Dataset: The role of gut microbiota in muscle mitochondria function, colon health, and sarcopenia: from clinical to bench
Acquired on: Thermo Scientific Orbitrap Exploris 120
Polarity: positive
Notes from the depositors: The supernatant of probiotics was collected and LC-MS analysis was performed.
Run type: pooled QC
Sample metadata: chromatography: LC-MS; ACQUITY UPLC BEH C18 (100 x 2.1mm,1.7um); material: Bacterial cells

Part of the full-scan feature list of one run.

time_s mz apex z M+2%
32 744.5 2.9e6 - -
32 1179.9 2.8e6 - -
32 730.2 2.7e6 - -
32 895.0 2.0e6 - -
32 735.2 1.8e6 - -
32 660.0 1.8e6 - -
32 857.3 1.7e6 - -
32 752.8 1.5e6 - -
32 1122.8 1.4e6 - -
32 637.9 1.4e6 - -
32 107.1 1.2e6 - -
32 1107.2 1.1e6 - -
32 869.5 1.1e6 - -
32 912.5 1.0e6 - -
33 305.2 7.2e6 - -
33 850.6 5.6e6 1 -
33 1113.3 5.4e6 1 -
33 465.8 4.3e6 - -
33 866.0 4.3e6 - -
33 1135.8 3.5e6 - -
33 1157.3 3.0e6 - -
33 730.5 3.0e6 - -
33 1157.8 2.9e6 1 -
33 218.1 2.4e6 - -
33 793.2 2.0e6 - -
33 1179.3 1.9e6 - -
33 379.7 1.9e6 - -
33 637.4 1.6e6 - -
33 1063.2 1.6e6 - -
33 866.6 1.5e6 - -
33 77.1 1.4e6 - -
33 813.6 1.2e6 - -
33 211.1 1.0e6 - -
33 166.1 9.0e5 - -
34 86.1 7.2e6 - -
34 1135.3 5.7e6 1 -
34 367.2 5.5e6 1 -
34 401.3 5.4e6 - -
34 1112.8 5.0e6 1 -
34 768.2 3.3e6 - -
34 880.9 2.5e6 - -
34 323.2 2.4e6 - -
34 155.1 2.2e6 - -
34 895.6 1.4e6 - -
34 370.7 1.3e6 - -
34 767.2 1.2e6 - -
34 772.9 1.1e6 - -
34 321.2 9.3e5 - -
34 384.2 3.8e6 - -
34 759.2 3.2e6 - -
34 182.1 2.1e6 - -
34 201.1 1.8e6 - -
34 688.5 1.4e6 - -
34 173.1 1.0e6 - -
35 372.3 5.9e6 - -
35 349.2 5.2e6 - -
35 411.2 5.0e6 - -
35 169.1 4.3e6 - -
35 783.2 3.5e6 - -
35 659.4 3.0e6 - -
35 658.4 2.9e6 - -
35 758.8 2.8e6 - -
35 837.3 2.4e6 - -
35 645.4 2.1e6 - -
35 183.1 2.1e6 - -
35 758.5 2.0e6 - -
35 895.3 1.7e6 - -
35 1114.8 1.7e6 - -
35 152.1 1.7e6 - -
35 645.9 1.5e6 - -
35 488.3 1.4e6 - -
35 658.9 1.3e6 - -
35 490.3 1.2e6 - -
35 750.2 1.2e6 - -
35 1180.3 1.1e6 - -
35 765.3 1.0e6 - -
36 715.5 7.2e6 - -
36 140.1 6.0e6 - -
36 704.0 5.0e6 - -
36 680.4 4.6e6 - -
36 681.5 4.5e6 1 -
36 79.6 3.3e6 - -
36 456.3 3.1e6 - -
36 773.5 3.0e6 - -
36 682.0 2.8e6 - -
36 773.2 2.5e6 - -
36 667.9 2.4e6 - -
36 731.5 2.2e6 - -
36 939.0 1.4e6 - -
37 371.2 6.7e6 - -
37 703.0 5.9e6 - -
37 393.2 5.5e6 - -
37 416.3 5.1e6 - -
37 500.3 5.0e6 - -
37 227.1 4.3e6 - -
37 82.1 4.2e6 - -
37 455.2 4.1e6 - -
37 423.3 4.0e6 - -
37 170.1 4.0e6 - -
37 667.4 3.0e6 - -
37 752.5 2.8e6 - -
37 445.3 2.8e6 - -
37 401.8 2.1e6 - -
37 894.6 2.0e6 - -
37 788.2 1.6e6 - -
37 726.0 6.9e6 - -
37 702.5 6.5e6 - -
37 84.5 5.4e6 - -
37 689.5 5.0e6 - -
37 796.5 4.6e6 - -
37 880.3 4.3e6 - -
37 774.5 3.4e6 - -
37 689.9 3.1e6 - -
37 675.9 2.4e6 - -
37 775.0 2.0e6 - -
37 732.0 1.6e6 - -
38 711.5 7.2e6 - -
38 86.9 5.6e6 - -
38 544.3 5.4e6 - -
38 117.1 5.3e6 - -
38 734.0 5.1e6 - -
38 460.3 5.0e6 - -
38 818.5 3.7e6 - -
38 499.3 3.5e6 - -
38 698.0 2.9e6 - -
38 797.0 2.9e6 - -
38 840.6 2.8e6 - -
38 675.4 2.7e6 - -
38 776.0 2.6e6 - -
38 453.2 2.6e6 - -
38 415.3 2.6e6 - -
38 178.1 1.5e6 - -
38 754.9 1.5e6 - -
38 828.5 1.4e6 - -
38 798.9 1.1e6 - -
38 504.3 6.4e6 - -
38 588.4 5.8e6 - -
38 776.5 3.2e6 - -
38 808.0 2.9e6 - -
38 775.5 2.8e6 - -
39 497.2 3.8e6 - -
39 819.0 2.9e6 - -
40 89.4 5.7e6 - -
40 719.5 5.0e6 - -
40 557.0 3.7e6 - -
40 720.0 3.6e6 - -
40 819.5 3.5e6 - -
40 821.3 2.6e6 - -
40 132.1 2.6e6 - -
40 199.1 2.0e6 - -
40 799.0 1.8e6 - -
40 118.1 1.2e6 - -
40 769.0 7.1e6 - -
40 548.4 6.8e6 - -
40 91.8 5.8e6 - -
40 778.0 5.7e6 - -
40 94.3 4.5e6 - -
40 756.0 4.3e6 - -
40 572.4 3.7e6 - -
40 862.6 3.4e6 - -
40 836.3 3.2e6 1 -
40 807.6 3.1e6 - -
40 245.1 3.1e6 - -
40 820.0 2.6e6 - -
40 852.0 1.6e6 - -
40 181.1 1.3e6 - -
41 137.1 6.5e6 - -
41 541.3 5.4e6 1 -
41 261.1 4.3e6 - -
41 102.1 4.2e6 - -
41 625.3 3.9e6 - -
41 863.1 3.3e6 - -
41 843.1 2.4e6 - -
41 857.0 2.3e6 - -
42 264.1 3.3e6 - -
42 282.1 2.9e6 - -
42 531.3 1.1e6 - -
42 571.7 6.9e6 - -
42 799.5 6.4e6 1 -
42 826.0 6.3e6 - -
42 800.0 4.3e6 - -
42 778.0 3.8e6 - -
42 764.0 3.7e6 - -
42 837.5 8.2e5 - -
43 676.4 4.2e6 - -
43 96.7 2.6e6 - -
43 877.6 2.3e6 - -
43 864.1 1.2e6 - -
43 859.0 1.0e6 - -
44 276.1 5.5e6 - -
44 592.4 5.3e6 - -
44 664.4 5.1e6 - -
44 748.4 4.1e6 1 -
44 822.0 3.8e6 - -
44 669.3 3.4e6 1 -
44 72.2 2.6e6 - -
44 899.6 2.4e6 - -
44 259.1 2.3e6 - -
44 134.1 2.0e6 - -
44 600.7 1.7e6 - -
44 855.6 1.4e6 - -
44 874.1 1.3e6 - -
44 1091.3 8.9e5 - -
44 84.1 1.9e6 - -
44 557.4 1.7e6 - -
44 792.6 1.6e6 - -
44 186.1 1.6e6 - -
44 822.4 1.4e6 - -
44 777.0 1.2e6 - -
45 572.0 5.6e6 - -
45 346.7 4.4e6 - -
45 600.4 3.0e6 - -
45 851.5 2.7e6 - -
45 807.5 2.5e6 - -
45 577.0 1.6e6 - -
45 347.2 1.3e6 - -
45 591.4 1.2e6 - -
45 577.7 1.1e6 - -
45 578.1 1.1e6 - -
46 629.3 4.8e6 - -
46 355.7 2.9e6 - -
46 873.5 2.1e6 - -
46 303.1 1.6e6 - -
46 657.4 6.6e6 - -
46 869.6 6.3e6 - -
46 713.3 4.0e6 1 -
46 636.4 4.0e6 1 -
46 836.6 3.7e6 - -
46 77.0 3.3e6 - -
46 763.5 2.6e6 - -
46 886.1 1.3e6 1 -
47 857.1 6.8e6 - -
47 166.1 6.1e6 - -
47 97.1 2.4e6 - -
47 863.6 2.1e6 - -
47 886.6 1.9e6 - -
47 299.2 1.3e6 - -
47 585.7 9.9e5 - -
48 214.1 7.2e6 1 -
48 213.1 6.8e6 - -
48 720.4 6.4e6 1 -
48 880.1 6.2e6 - -
48 836.0 5.8e6 - -
48 892.1 4.5e6 - -
48 913.6 4.3e6 - -
48 808.0 2.9e6 - -
48 786.0 2.8e6 - -
48 182.1 2.7e6 - -
48 822.5 2.3e6 - -
48 99.2 2.3e6 - -
48 803.5 2.2e6 - -
48 591.7 1.8e6 - -
48 844.5 1.5e6 - -
48 96.8 1.3e6 - -
48 587.7 1.2e6 - -
48 254.1 1.2e6 - -
48 217.1 1.1e6 - -
48 120.1 7.9e5 - -
48 116.1 6.7e5 - -
48 856.6 7.0e6 - -
48 616.7 5.9e6 - -
48 878.6 5.4e6 - -
48 197.1 5.3e6 - -
48 99.1 4.5e6 - -
48 81.0 3.8e6 - -
48 844.0 3.2e6 - -
48 673.3 3.1e6 - -
48 658.4 2.2e6 - -
48 168.1 2.1e6 - -
48 72.6 2.0e6 - -
48 777.5 1.9e6 - -
48 885.1 1.9e6 - -
48 144.1 1.7e6 - -
48 592.1 1.2e6 - -
48 90.1 5.6e5 - -
49 680.4 6.5e6 - -
49 229.1 6.3e6 - -
49 884.6 2.9e6 1 -
49 906.6 2.7e6 1 -
49 607.1 2.0e6 - -
49 592.7 1.9e6 - -
49 950.6 1.8e6 1 -
49 929.1 1.8e6 - -
49 1047.8 1.5e6 - -
49 279.1 9.0e5 - -
49 755.0 8.9e5 - -
49 713.4 8.1e5 - -
50 72.5 6.1e6 - -
50 369.2 4.3e6 - -
50 914.1 2.6e6 - -
50 907.1 2.1e6 1 -
50 101.6 1.8e6 - -
50 108.1 1.1e6 - -
50 190.1 9.2e5 - -
50 1069.8 8.8e5 - -
50 258.1 7.8e5 - -
50 891.6 6.0e6 - -
50 901.6 5.4e6 - -
50 879.1 4.7e6 - -
50 872.6 4.4e6 - -
50 843.5 4.1e6 - -
50 757.4 3.7e6 1 -
50 902.1 3.7e6 1 -
50 928.6 3.2e6 - -
50 866.1 3.1e6 - -
50 81.9 2.7e6 - -
50 150.1 2.0e6 - -
50 866.5 1.7e6 - -
50 836.6 1.2e6 - -
50 218.1 1.1e6 - -
50 113.1 1.1e6 - -
50 104.1 1.1e6 - -
51 301.1 7.1e6 1 -
51 140.1 1.9e6 - -
51 198.1 1.7e6 - -
51 725.5 1.2e6 - -
51 273.2 1.1e6 - -
51 230.1 8.4e5 - -
51 323.1 8.0e5 - -
51 972.6 6.0e5 - -
52 602.4 1.3e6 - -
52 357.7 6.5e6 - -
52 607.4 2.1e6 - -
52 606.4 1.7e6 - -
52 771.5 7.7e5 - -
52 163.1 7.5e5 - -
52 297.1 7.2e5 - -
53 391.2 5.5e6 - -
53 77.4 3.9e6 - -
53 349.2 3.2e6 - -
53 865.6 2.4e6 - -
53 822.0 1.7e6 - -
53 850.5 1.6e6 - -
53 295.1 1.3e6 - -
53 583.4 9.1e5 - -
53 607.7 8.6e5 - -
53 71.7 4.7e5 - -
54 209.1 3.7e6 - -
54 717.4 2.1e6 - -
54 231.1 1.7e6 - -
54 77.5 1.2e6 - -
54 340.2 1.1e6 - -
54 86.7 3.8e6 - -
54 801.4 3.3e6 1 -
54 724.5 2.7e6 - -
54 836.0 2.4e6 - -
54 146.1 2.4e6 - -
54 866.1 2.3e6 - -
54 617.1 2.1e6 - -
54 929.6 1.6e6 - -
54 86.8 1.1e6 - -
54 489.2 9.9e5 - -
54 313.1 9.5e5 - -
54 798.5 6.7e5 - -
54 520.3 4.8e5 - -
55 938.1 6.0e6 - -
55 298.1 5.4e6 1 -
55 808.5 5.1e6 1 10
55 267.1 4.5e6 - -
55 900.6 4.0e6 - -
55 901.1 4.0e6 - -
55 922.6 2.9e6 - -
55 887.6 2.2e6 1 -
55 629.7 1.9e6 - -
55 311.1 1.8e6 - -
55 630.1 1.7e6 - -
55 162.1 1.7e6 - -
55 830.0 1.6e6 - -
55 851.5 1.5e6 - -
55 573.2 8.0e5 - -
55 573.7 6.2e5 - -
55 799.0 5.9e5 - -
56 228.1 6.7e6 - -
56 290.2 4.5e6 - -
56 935.6 2.3e6 - -
56 924.6 1.4e6 - -
56 757.5 8.1e5 - -
56 166.1 5.8e5 - -
56 282.1 4.7e6 - -
56 768.5 2.9e6 1 -
56 923.1 2.9e6 1 -
56 852.5 2.7e6 - -
56 631.8 2.2e6 - -
56 621.7 2.1e6 - -
56 902.6 1.8e6 - -
56 82.1 1.8e6 - -
56 622.1 1.7e6 - -
56 957.6 1.7e6 - -
56 106.5 5.7e5 - -
57 606.7 1.7e6 - -
57 776.5 1.0e6 - -
58 211.1 5.2e6 - -
58 371.2 4.1e6 - -
58 120.1 9.5e5 - -
58 646.1 5.3e6 - -
58 193.2 5.3e6 - -
58 742.5 4.1e6 - -
58 923.6 3.7e6 - -
58 745.4 2.8e6 - -
58 822.0 2.2e6 - -
